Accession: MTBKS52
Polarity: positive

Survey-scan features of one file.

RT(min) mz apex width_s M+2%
15.30 616.575 3.1e1 5 -
15.30 565.543 2.6e1 6 -
15.31 615.255 9.4e1 3 -
15.31 463.304 6.9e1 2 -
15.31 115.965 6.0e1 41 -
15.31 562.531 5.3e1 16 -
15.31 610.619 3.6e1 12 -
15.31 424.303 3.3e1 3 -
15.31 628.573 3.2e1 7 -
15.31 537.517 3.0e1 16 -
15.31 625.261 2.9e1 5 -
15.31 481.311 2.6e1 3 -
15.31 619.581 2.4e1 6 -
15.31 586.536 2.3e1 3 -
15.31 423.310 1.0e2 3 -
15.31 441.317 8.8e1 2 -
15.31 592.257 7.4e1 4 -
15.31 596.604 4.1e1 10 -
15.31 658.625 3.3e1 8 -
15.31 603.545 2.4e1 4 -
15.31 623.629 2.2e1 5 -
15.32 550.531 6.1e1 17 -
15.32 270.278 5.7e1 3 -
15.32 638.649 3.2e1 5 -
15.32 633.608 2.5e1 9 -
15.33 600.412 8.3e1 4 -
15.33 601.417 6.2e1 2 -
15.33 145.953 5.3e1 4 -
15.33 609.611 2.9e1 5 -
15.33 617.576 2.7e1 4 -
15.33 567.567 2.7e1 7 -
15.33 676.660 2.6e1 6 -
15.34 828.528 6.3e1 4 -
15.34 599.410 5.8e1 2 -
15.34 688.668 2.8e1 6 -
15.34 450.376 2.8e1 3 -
15.34 635.623 2.5e1 4 -
15.34 616.399 2.2e1 3 -
15.35 427.294 6.4e1 6 -
15.35 595.588 2.7e1 4 -
